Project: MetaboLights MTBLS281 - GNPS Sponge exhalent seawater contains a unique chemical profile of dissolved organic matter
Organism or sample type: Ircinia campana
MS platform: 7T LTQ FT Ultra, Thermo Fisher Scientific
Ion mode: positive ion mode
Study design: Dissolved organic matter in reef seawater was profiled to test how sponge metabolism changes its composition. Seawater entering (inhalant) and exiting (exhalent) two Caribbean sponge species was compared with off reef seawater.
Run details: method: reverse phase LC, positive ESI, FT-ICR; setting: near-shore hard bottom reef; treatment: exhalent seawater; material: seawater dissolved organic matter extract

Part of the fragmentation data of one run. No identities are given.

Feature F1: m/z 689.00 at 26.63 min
mass/charge & Height \\
296.828 & 16 \\
437.052 & 21 \\
529.454 & 16 \\
560.286 & 21 \\
561.054 & 17 \\
616.304 & 16 \\
645.160 & 29 \\
670.327 & 50 \\
671.188 & 100 \\
671.800 & 25 \\

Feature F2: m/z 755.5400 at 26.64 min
mass/charge & Height \\
435.250 & 17 \\
461.292 & 11 \\
512.232 & 11 \\
579.429 & 11 \\
686.351 & 13 \\
695.463 & 24 \\
696.428 & 100 \\
709.656 & 13 \\
727.531 & 17 \\
737.413 & 16 \\

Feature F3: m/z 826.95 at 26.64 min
mass/charge & Height \\
439.256 & 47 \\
535.327 & 35 \\
542.457 & 46 \\
572.245 & 47 \\
651.930 & 43 \\
658.589 & 40 \\
699.656 & 37 \\
711.297 & 36 \\
809.228 & 86 \\
826.952 & 100 \\

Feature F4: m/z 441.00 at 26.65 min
mass/charge & Height \\
369.249 & 18 \\
379.135 & 19 \\
381.295 & 18 \\
394.309 & 22 \\
395.261 & 18 \\
396.191 & 22 \\
405.084 & 17 \\
413.131 & 17 \\
422.134 & 56 \\
423.110 & 100 \\

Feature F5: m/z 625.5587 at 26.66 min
mass/charge & Height \\
369.360 & 15 \\
373.151 & 100 \\
391.104 & 30 \\
493.327 & 11 \\
551.550 & 49 \\
566.126 & 10 \\
569.141 & 25 \\
582.510 & 8 \\
607.184 & 42 \\
608.193 & 15 \\

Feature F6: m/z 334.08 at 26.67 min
mass/charge & Height \\
272.131 & 13 \\
287.051 & 13 \\
288.234 & 27 \\
290.198 & 22 \\
302.148 & 20 \\
305.141 & 23 \\
306.136 & 28 \\
315.134 & 63 \\
316.061 & 100 \\
317.198 & 26 \\

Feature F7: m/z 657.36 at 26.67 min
mass/charge & Height \\
487.005 & 48 \\
531.337 & 36 \\
595.216 & 32 \\
613.201 & 85 \\
617.278 & 36 \\
619.234 & 37 \\
621.482 & 33 \\
629.381 & 54 \\
638.088 & 53 \\
639.188 & 100 \\

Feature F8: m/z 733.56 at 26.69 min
mass/charge & Height \\
379.334 & 64 \\
392.055 & 62 \\
421.299 & 60 \\
530.060 & 50 \\
572.089 & 81 \\
623.377 & 63 \\
643.309 & 77 \\
701.116 & 47 \\
714.733 & 76 \\
715.342 & 100 \\

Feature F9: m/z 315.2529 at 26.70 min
mass/charge & Height \\
185.062 & 15 \\
241.057 & 100 \\
259.017 & 11 \\

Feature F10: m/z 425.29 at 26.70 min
mass/charge & Height \\
357.233 & 11 \\
369.101 & 11 \\
379.062 & 19 \\
381.252 & 23 \\
382.264 & 13 \\
384.084 & 10 \\
397.251 & 14 \\
398.145 & 15 \\
407.178 & 100 \\
408.310 & 29 \\

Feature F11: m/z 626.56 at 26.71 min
mass/charge & Height \\
370.414 & 37 \\
373.092 & 45 \\
374.258 & 75 \\
499.311 & 41 \\
570.197 & 38 \\
581.107 & 36 \\
591.110 & 40 \\
598.249 & 43 \\
608.284 & 100 \\
609.090 & 50 \\

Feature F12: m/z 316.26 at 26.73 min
mass/charge & Height \\
185.063 & 11 \\
186.006 & 15 \\
241.117 & 30 \\
242.067 & 100 \\
260.096 & 12 \\

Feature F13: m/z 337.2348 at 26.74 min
mass/charge & Height \\
281.181 & 12 \\
291.050 & 16 \\
293.096 & 19 \\
294.306 & 8 \\
295.183 & 12 \\
309.249 & 17 \\
318.359 & 8 \\
319.122 & 100 \\
320.142 & 30 \\
321.349 & 9 \\

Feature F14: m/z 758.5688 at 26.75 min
mass/charge & Height \\
375.193 & 47 \\
488.928 & 43 \\
530.525 & 37 \\
613.548 & 28 \\
630.317 & 33 \\
638.933 & 31 \\
656.404 & 33 \\
712.982 & 29 \\
722.110 & 71 \\
740.522 & 100 \\

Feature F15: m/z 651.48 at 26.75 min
mass/charge & Height \\
337.334 & 26 \\
439.346 & 12 \\
523.452 & 18 \\
604.711 & 13 \\
607.245 & 26 \\
615.226 & 13 \\
632.924 & 13 \\
633.467 & 41 \\
634.363 & 17 \\
651.473 & 100 \\

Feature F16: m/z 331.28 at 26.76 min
mass/charge & Height \\
272.198 & 7 \\
285.316 & 8 \\
286.194 & 4 \\
287.057 & 5 \\
288.175 & 6 \\
295.133 & 12 \\
303.210 & 6 \\
304.188 & 4 \\
313.175 & 100 \\
314.050 & 12 \\

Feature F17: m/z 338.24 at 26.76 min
mass/charge & Height \\
278.159 & 11 \\
292.286 & 14 \\
293.251 & 10 \\
294.175 & 26 \\
303.257 & 8 \\
306.324 & 10 \\
310.133 & 17 \\
320.166 & 100 \\
321.032 & 44 \\
324.096 & 11 \\

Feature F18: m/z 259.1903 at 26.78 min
mass/charge & Height \\
201.102 & 5 \\
214.067 & 4 \\
216.147 & 5 \\
218.993 & 4 \\
241.114 & 12 \\
242.099 & 100 \\
243.051 & 10 \\

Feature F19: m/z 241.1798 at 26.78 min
mass/charge & Height \\
185.007 & 100 \\
196.049 & 5 \\
213.071 & 7 \\
223.033 & 17 \\
224.014 & 6 \\

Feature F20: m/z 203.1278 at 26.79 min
mass/charge & Height \\
160.117 & 16 \\
161.042 & 11 \\
162.132 & 20 \\
163.022 & 11 \\
174.193 & 6 \\
175.067 & 29 \\
184.949 & 100 \\
185.984 & 10 \\
188.056 & 15 \\

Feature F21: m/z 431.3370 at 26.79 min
mass/charge & Height \\
371.034 & 5 \\
386.250 & 5 \\
388.238 & 5 \\
389.257 & 4 \\
403.219 & 8 \\
413.215 & 100 \\
414.187 & 14 \\

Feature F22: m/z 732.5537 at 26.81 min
mass/charge & Height \\
400.173 & 24 \\
500.080 & 25 \\
663.815 & 36 \\
672.225 & 21 \\
686.271 & 37 \\
688.356 & 56 \\
697.129 & 22 \\
702.800 & 27 \\
714.296 & 100 \\
714.806 & 34 \\

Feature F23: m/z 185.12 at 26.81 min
mass/charge & Height \\
80.993 & 5 \\
120.940 & 32 \\
139.040 & 100 \\
148.974 & 21 \\
156.954 & 6 \\
167.007 & 23 \\
185.119 & 7 \\

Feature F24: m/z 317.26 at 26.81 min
mass/charge & Height \\
186.039 & 9 \\
187.049 & 11 \\
241.027 & 17 \\
242.119 & 45 \\
243.046 & 100 \\
260.012 & 7 \\
260.964 & 14 \\
271.112 & 10 \\
289.004 & 7 \\
299.067 & 35 \\

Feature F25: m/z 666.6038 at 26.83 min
mass/charge & Height \\
347.132 & 14 \\
539.341 & 33 \\
569.304 & 17 \\
620.193 & 14 \\
621.412 & 18 \\
623.276 & 17 \\
630.435 & 22 \\
648.172 & 100 \\
649.258 & 56 \\
650.008 & 22 \\

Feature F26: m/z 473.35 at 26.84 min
mass/charge & Height \\
413.329 & 96 \\
415.365 & 6 \\
427.135 & 7 \\
429.239 & 10 \\
430.434 & 5 \\
431.262 & 100 \\
437.101 & 6 \\
454.158 & 7 \\
455.201 & 48 \\
456.098 & 14 \\

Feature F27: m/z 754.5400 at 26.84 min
mass/charge & Height \\
549.533 & 5 \\
571.540 & 9 \\
603.492 & 6 \\
627.300 & 10 \\
656.150 & 7 \\
694.840 & 17 \\
695.343 & 100 \\
718.413 & 6 \\
736.365 & 37 \\
737.388 & 7 \\

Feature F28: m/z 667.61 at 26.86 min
mass/charge & Height \\
344.142 & 19 \\
415.236 & 22 \\
535.120 & 22 \\
539.450 & 30 \\
606.417 & 22 \\
610.463 & 29 \\
624.211 & 28 \\
626.203 & 22 \\
649.048 & 100 \\
650.073 & 32 \\

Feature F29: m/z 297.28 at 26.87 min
mass/charge & Height \\
213.117 & 7 \\
247.253 & 41 \\
252.083 & 9 \\
253.169 & 7 \\
255.269 & 7 \\
265.202 & 100 \\
269.178 & 14 \\
270.121 & 8 \\
279.102 & 57 \\
280.075 & 22 \\

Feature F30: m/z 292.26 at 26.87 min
mass/charge & Height \\
219.167 & 100 \\
233.137 & 4 \\
246.099 & 9 \\
247.121 & 6 \\
248.233 & 6 \\
250.084 & 4 \\
264.087 & 9 \\
274.133 & 28 \\
275.037 & 14 \\
